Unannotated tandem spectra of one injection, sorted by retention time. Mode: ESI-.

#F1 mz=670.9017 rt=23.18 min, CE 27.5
56.0276 / 273, 81.1119 / 344
91.9727 / 1000, 91.9790 / 570
112.9876 / 527, 169.8605 / 407

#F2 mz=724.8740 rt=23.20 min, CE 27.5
90.8823 / 292, 91.9767 / 1000
112.9869 / 636, 180.9744 / 579
248.9601 / 502, 398.4025 / 331
635.2612 / 281

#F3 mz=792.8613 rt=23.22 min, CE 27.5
77.0252 / 203, 91.9755 / 1000
112.9872 / 482, 248.9613 / 484
346.1680 / 245, 355.8835 / 260
360.4461 / 246, 477.4634 / 266
590.5029 / 271, 789.3276 / 263

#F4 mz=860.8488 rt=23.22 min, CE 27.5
91.9744 / 1000, 112.9869 / 500
180.9734 / 311, 188.9823 / 197
206.1493 / 197, 248.9605 / 635
431.2901 / 224

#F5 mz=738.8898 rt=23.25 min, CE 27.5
91.9755 / 1000, 112.9874 / 525
140.0613 / 326, 436.9869 / 360
671.1915 / 331, 728.4379 / 336

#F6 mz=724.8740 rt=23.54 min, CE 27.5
91.9727 / 669, 91.9783 / 694
112.9870 / 1000, 117.1167 / 378
191.9938 / 469, 248.9614 / 759
652.8187 / 514

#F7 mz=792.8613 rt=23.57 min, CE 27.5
91.9756 / 1000, 112.9869 / 705
248.9601 / 488, 451.8066 / 213
460.7057 / 238

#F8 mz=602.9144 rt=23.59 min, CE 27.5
52.5386 / 193, 62.8821 / 210
91.9749 / 1000, 109.2930 / 253
112.9876 / 323, 270.8777 / 236
310.6165 / 251

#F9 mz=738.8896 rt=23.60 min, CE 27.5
91.9765 / 1000, 117.1304 / 312
183.2213 / 339, 302.8288 / 357
380.1764 / 332, 419.7565 / 375
480.1150 / 353, 606.3384 / 412

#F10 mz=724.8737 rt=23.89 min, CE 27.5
61.0000 / 301, 91.9729 / 653
91.9787 / 760, 112.9871 / 1000
180.9739 / 576, 217.2759 / 335
345.7158 / 397, 573.1097 / 380

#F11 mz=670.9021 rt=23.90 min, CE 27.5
72.8896 / 218, 89.0312 / 268
91.9748 / 1000, 102.9863 / 241
112.9867 / 293, 235.7832 / 268
294.2541 / 352, 451.1246 / 266
608.2579 / 288

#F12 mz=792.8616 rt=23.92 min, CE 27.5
59.0126 / 229, 66.9143 / 183
87.0877 / 186, 87.9039 / 211
91.9745 / 1000, 112.9871 / 457
120.1453 / 259, 197.1626 / 226
220.0518 / 240, 248.9603 / 495
316.9469 / 260, 460.3268 / 284

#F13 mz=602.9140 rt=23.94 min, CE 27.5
64.9263 / 298, 85.0939 / 321
91.9763 / 944, 94.0257 / 321
105.9389 / 372, 112.9872 / 1000
208.1802 / 382, 254.1938 / 401

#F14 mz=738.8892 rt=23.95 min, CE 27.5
91.9720 / 688, 91.9780 / 1000
112.9869 / 593, 141.1316 / 423
354.0847 / 483, 367.2461 / 487
599.1439 / 702

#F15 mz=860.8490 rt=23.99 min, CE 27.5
61.0814 / 209, 80.0192 / 262
91.9736 / 1000, 112.9872 / 670
211.0637 / 236, 248.9612 / 594
288.8372 / 274, 316.9485 / 723
351.7813 / 266, 596.4282 / 262
638.6767 / 261, 661.4477 / 278
747.5930 / 309

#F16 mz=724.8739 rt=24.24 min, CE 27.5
85.1046 / 202, 91.9752 / 1000
111.9754 / 227, 112.9872 / 493
118.0317 / 229, 143.9527 / 220
192.2243 / 248, 248.9605 / 421
287.0075 / 213

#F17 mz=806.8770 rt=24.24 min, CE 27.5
86.9703 / 220, 91.9739 / 1000
166.1037 / 252, 248.9638 / 299

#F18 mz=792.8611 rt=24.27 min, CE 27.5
91.9740 / 1000, 91.9794 / 520
105.1072 / 232, 112.9867 / 498
136.8852 / 249, 141.1494 / 264
235.9922 / 252, 248.9604 / 680
263.1338 / 252, 393.7149 / 321
594.0399 / 377, 731.7977 / 341

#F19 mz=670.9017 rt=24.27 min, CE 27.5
89.8870 / 259, 91.9714 / 318
91.9767 / 1000, 93.9580 / 266
105.0478 / 271, 111.1443 / 276
112.9870 / 621, 123.0154 / 328
225.0876 / 330, 357.9300 / 300
576.0864 / 353

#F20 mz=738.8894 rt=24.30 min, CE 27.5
78.9208 / 447, 91.9776 / 1000
112.9871 / 839, 248.9633 / 578
287.1686 / 487, 303.8962 / 568
456.7490 / 594, 571.9144 / 606

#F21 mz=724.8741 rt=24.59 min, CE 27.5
52.6174 / 187, 53.3405 / 184
56.1029 / 236, 62.3897 / 209
76.2047 / 228, 76.3545 / 215
91.9765 / 1000, 112.9874 / 501
248.9616 / 632

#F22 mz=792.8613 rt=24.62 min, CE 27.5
85.9038 / 250, 87.0670 / 264
91.9729 / 916, 91.9790 / 573
112.9869 / 1000, 125.0137 / 283
219.8541 / 311, 221.0539 / 323
248.9611 / 753, 257.0598 / 269
317.2431 / 287, 499.9121 / 334

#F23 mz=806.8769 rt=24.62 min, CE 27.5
91.9747 / 1000, 180.8492 / 255
233.9569 / 262, 248.9601 / 245
266.8430 / 262, 350.9119 / 263
414.7816 / 240, 605.0681 / 233
698.3218 / 243

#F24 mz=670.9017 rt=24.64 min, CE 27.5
82.1088 / 343, 91.9771 / 1000
226.1726 / 366, 247.0643 / 353

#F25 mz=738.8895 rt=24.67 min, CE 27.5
91.9738 / 1000, 112.9867 / 811
174.0235 / 490, 252.7975 / 526
530.2235 / 590, 654.5498 / 499

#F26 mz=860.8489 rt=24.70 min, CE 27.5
69.0997 / 229, 88.0899 / 262
91.9769 / 1000, 112.9873 / 439
180.9738 / 329, 220.9151 / 262
248.9610 / 911, 260.2202 / 328
269.7074 / 328, 316.9460 / 395
491.9930 / 344, 679.8459 / 310

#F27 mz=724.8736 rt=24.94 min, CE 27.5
55.9890 / 234, 90.8583 / 282
91.9767 / 1000, 99.0822 / 290
112.9872 / 403, 207.1861 / 328
248.9610 / 407, 306.0227 / 332
469.9677 / 353, 531.9051 / 316
570.5765 / 326

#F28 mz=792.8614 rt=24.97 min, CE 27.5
55.9622 / 295, 91.9780 / 893
112.9874 / 744, 220.0461 / 365
248.9601 / 1000, 312.9926 / 330
427.9999 / 403

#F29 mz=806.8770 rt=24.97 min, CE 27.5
91.9725 / 1000, 106.0889 / 463
112.9874 / 773, 248.9613 / 588
442.2978 / 446

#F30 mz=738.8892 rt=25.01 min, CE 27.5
91.9744 / 1000, 115.9035 / 260
154.8986 / 242, 206.7707 / 294
248.9613 / 342, 327.9294 / 290
343.7589 / 289

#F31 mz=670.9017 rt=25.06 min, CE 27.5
55.4010 / 379, 59.3366 / 272
82.5352 / 334, 85.4503 / 371
91.9723 / 315, 91.9771 / 927
112.9874 / 1000, 148.3371 / 358
197.7475 / 367

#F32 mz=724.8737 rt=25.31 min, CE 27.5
65.9382 / 318, 91.9771 / 1000
112.9876 / 739, 123.0112 / 323
145.0730 / 371, 631.7402 / 395

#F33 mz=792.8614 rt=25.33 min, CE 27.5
91.9773 / 998, 112.9872 / 1000
115.9382 / 281, 248.9592 / 568
689.5646 / 321

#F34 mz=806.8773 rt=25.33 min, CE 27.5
91.9738 / 1000, 97.9857 / 239
112.9874 / 324, 119.9693 / 226
189.0088 / 236, 248.9597 / 240
417.2034 / 290

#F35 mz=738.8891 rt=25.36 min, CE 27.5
91.9776 / 1000, 112.9874 / 462
169.0466 / 365, 359.0628 / 360

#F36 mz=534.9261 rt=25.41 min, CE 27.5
91.9764 / 1000, 112.9867 / 612
115.1308 / 403, 180.8456 / 507
230.0084 / 384, 502.2957 / 431

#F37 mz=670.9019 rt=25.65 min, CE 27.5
91.9722 / 888, 91.9777 / 1000
112.9868 / 513, 175.9665 / 583
252.0444 / 488, 467.3367 / 780

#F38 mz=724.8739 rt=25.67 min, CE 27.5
91.9767 / 1000, 112.9873 / 733
217.7876 / 282, 248.9607 / 401
538.8141 / 325

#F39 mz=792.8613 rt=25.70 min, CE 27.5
77.8999 / 251, 91.9760 / 1000
94.9454 / 199, 95.1262 / 246
99.8907 / 212, 102.0176 / 220
112.9874 / 607, 180.9740 / 263
248.9619 / 798, 335.1320 / 223
365.4378 / 234, 397.9269 / 243
411.7710 / 228, 514.8298 / 347

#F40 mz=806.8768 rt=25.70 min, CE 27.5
91.9766 / 1000, 112.9868 / 542
248.9614 / 454, 330.8318 / 283
335.7892 / 261, 356.6855 / 316
475.6842 / 302

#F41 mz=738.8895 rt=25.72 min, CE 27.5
59.9645 / 212, 91.9742 / 1000
112.9874 / 358, 185.8887 / 261
205.0760 / 256, 470.0509 / 335
487.4810 / 293, 500.8584 / 281

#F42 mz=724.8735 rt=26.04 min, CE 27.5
91.9731 / 1000, 91.9791 / 728
112.9870 / 637, 116.1014 / 333
180.9750 / 517, 186.7747 / 369
205.7917 / 387, 298.0871 / 368
342.4174 / 325, 398.6900 / 318
449.4104 / 350, 462.4566 / 338
519.5192 / 427

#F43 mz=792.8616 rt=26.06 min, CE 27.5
91.9759 / 1000, 112.9871 / 530
203.8222 / 232, 218.1344 / 226
248.9604 / 685, 281.2702 / 237
285.1832 / 243, 309.0961 / 235
327.8054 / 203

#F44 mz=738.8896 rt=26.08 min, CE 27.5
52.9120 / 209, 53.0689 / 205
57.0142 / 255, 66.9590 / 223
91.9748 / 1000, 112.9870 / 390
248.9616 / 358, 330.7221 / 276

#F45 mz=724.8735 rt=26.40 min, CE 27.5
80.8727 / 239, 91.9757 / 1000
112.9874 / 367, 248.9616 / 387
594.4374 / 315

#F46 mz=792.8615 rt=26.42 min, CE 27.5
60.9256 / 303, 91.9771 / 951
112.0563 / 372, 112.9873 / 792
180.9740 / 352, 183.2097 / 396
185.0604 / 369, 242.9048 / 432
248.9619 / 1000, 314.0836 / 372
559.2980 / 417, 626.7208 / 377

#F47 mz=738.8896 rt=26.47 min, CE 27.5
53.9975 / 200, 55.0236 / 234
91.9746 / 1000, 112.9874 / 385
223.9767 / 250, 655.4755 / 343

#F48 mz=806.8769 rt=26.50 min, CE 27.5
91.9759 / 1000, 112.9873 / 529
252.1565 / 284, 312.9373 / 298
390.3127 / 279, 585.2008 / 263

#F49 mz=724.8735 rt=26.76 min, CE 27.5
52.0596 / 194, 56.8960 / 185
62.9495 / 207, 91.9751 / 1000
112.9870 / 501, 466.8543 / 249
579.6973 / 265, 588.3395 / 264
605.7523 / 303

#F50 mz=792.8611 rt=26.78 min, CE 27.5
89.1199 / 262, 91.9765 / 616
112.9870 / 718, 217.9007 / 284
248.9602 / 1000, 248.9826 / 284
359.9492 / 269

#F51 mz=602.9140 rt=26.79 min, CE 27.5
91.9744 / 1000, 112.9867 / 620
154.0016 / 240, 163.0825 / 254
204.1879 / 269, 239.1847 / 257
252.1475 / 281, 257.2007 / 274
534.6843 / 298

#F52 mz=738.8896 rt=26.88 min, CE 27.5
91.9741 / 1000, 214.1008 / 316
304.7150 / 315, 348.2391 / 338
440.0458 / 318, 501.3256 / 295

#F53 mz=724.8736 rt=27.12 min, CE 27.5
66.9526 / 393, 91.9726 / 1000
91.9787 / 736, 132.9938 / 432
190.1204 / 435, 248.9610 / 624
606.7847 / 475

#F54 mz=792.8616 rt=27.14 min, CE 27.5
91.9727 / 465, 91.9780 / 506
103.0714 / 311, 112.9873 / 813
117.8520 / 254, 203.0420 / 303
248.9605 / 1000, 316.9503 / 457
409.9213 / 290, 655.7368 / 300
727.3190 / 300

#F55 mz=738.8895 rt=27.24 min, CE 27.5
91.9715 / 609, 91.9778 / 1000
95.9929 / 324, 99.8821 / 373
112.9871 / 571, 168.9360 / 491
508.6990 / 346

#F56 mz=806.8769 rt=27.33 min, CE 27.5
91.9729 / 1000, 91.9790 / 625
248.9609 / 353, 253.0046 / 396

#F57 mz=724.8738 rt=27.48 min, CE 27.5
55.0434 / 372, 80.0708 / 287
91.9777 / 1000, 112.9873 / 622
185.1343 / 337, 248.9608 / 456
375.6895 / 348, 376.8987 / 337

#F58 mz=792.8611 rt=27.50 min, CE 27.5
84.0129 / 316, 91.9726 / 458
91.9775 / 682, 112.9870 / 884
116.8538 / 307, 120.9841 / 416
180.9740 / 448, 190.2124 / 376
248.9610 / 1000, 316.9470 / 548

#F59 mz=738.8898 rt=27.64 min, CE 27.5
63.0454 / 341, 79.9209 / 334
91.9773 / 1000, 114.9440 / 365
229.8757 / 430, 488.9630 / 423

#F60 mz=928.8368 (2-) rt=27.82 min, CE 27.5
152.0927 / 131, 181.3518 / 193
203.1999 / 150, 227.4991 / 172
248.9622 / 999, 316.9463 / 1000
384.9350 / 421, 388.7810 / 219
484.9803 / 210, 652.9633 / 225
883.6870 / 215

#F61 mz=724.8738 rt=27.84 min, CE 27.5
91.9763 / 1000, 112.9873 / 434
175.0219 / 232, 180.9736 / 446
248.9608 / 532, 430.7316 / 254
434.4613 / 255

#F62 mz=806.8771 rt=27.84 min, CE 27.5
57.9709 / 194, 67.0721 / 249
88.8866 / 200, 91.9753 / 1000
227.9194 / 226, 248.9630 / 270
350.9575 / 269, 507.2276 / 315

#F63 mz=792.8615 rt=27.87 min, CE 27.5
62.9643 / 256, 91.9776 / 841
112.9872 / 1000, 248.9613 / 907
287.6874 / 349, 487.0742 / 422
740.8282 / 349

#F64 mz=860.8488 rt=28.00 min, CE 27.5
91.9755 / 1000, 180.9738 / 288
248.9604 / 554, 353.1120 / 252
362.8093 / 271, 506.0684 / 295
531.0789 / 228

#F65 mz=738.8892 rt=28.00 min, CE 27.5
91.9728 / 1000, 248.9602 / 346
275.1716 / 368, 614.6387 / 359
727.8073 / 411

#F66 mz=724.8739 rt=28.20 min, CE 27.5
91.9732 / 1000, 91.9792 / 712
112.9873 / 726, 176.9137 / 347
230.1713 / 360, 248.9600 / 456
476.5454 / 424

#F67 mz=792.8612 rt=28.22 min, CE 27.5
74.9017 / 271, 88.1227 / 320
91.9749 / 1000, 112.9874 / 536
180.9741 / 350, 248.9607 / 740
316.9471 / 325, 569.0009 / 393

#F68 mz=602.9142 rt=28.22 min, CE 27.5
65.0381 / 343, 66.0476 / 327
84.0751 / 360, 91.9765 / 1000
112.9873 / 811, 139.8690 / 389
150.8338 / 373, 259.0329 / 412
396.1504 / 432

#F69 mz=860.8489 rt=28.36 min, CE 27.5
61.9680 / 195, 91.9737 / 1000
91.9787 / 328, 112.9871 / 428
141.9633 / 235, 147.8914 / 267
163.0769 / 280, 178.2010 / 263
180.9743 / 269, 217.0878 / 271
248.9608 / 863, 291.7538 / 259
298.7625 / 279, 316.9479 / 342
378.6576 / 349, 459.9750 / 290
688.3174 / 306

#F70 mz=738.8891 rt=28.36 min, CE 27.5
52.9006 / 264, 91.9770 / 1000
105.9856 / 300, 112.9873 / 405
603.4631 / 360, 632.3538 / 420

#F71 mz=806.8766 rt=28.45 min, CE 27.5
65.0462 / 317, 91.9776 / 1000
108.1170 / 303, 112.9878 / 623
234.0650 / 283, 578.6376 / 320
761.8202 / 332, 768.5271 / 358

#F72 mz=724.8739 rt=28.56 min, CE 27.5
91.9730 / 1000, 91.9788 / 698
100.9162 / 377, 112.9875 / 806
119.8941 / 396, 228.1061 / 426
248.9613 / 751, 346.7832 / 450
411.0428 / 445, 501.2513 / 420
512.0563 / 392, 578.1499 / 488

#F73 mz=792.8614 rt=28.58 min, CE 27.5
69.9885 / 451, 91.9729 / 889
91.9784 / 1000, 112.9872 / 875
136.8714 / 518, 180.9742 / 516
248.9609 / 782, 372.6886 / 542
588.5192 / 562, 613.4664 / 542
679.5986 / 496

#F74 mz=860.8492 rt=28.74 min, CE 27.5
91.9724 / 906, 92.0134 / 402
112.9874 / 618, 120.0717 / 426
178.0993 / 412, 201.0877 / 466
248.9608 / 1000, 294.0010 / 483
375.2812 / 467, 707.5012 / 509
849.2766 / 539

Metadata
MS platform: Thermo Q Exactive Orbitrap
Run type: blank
Data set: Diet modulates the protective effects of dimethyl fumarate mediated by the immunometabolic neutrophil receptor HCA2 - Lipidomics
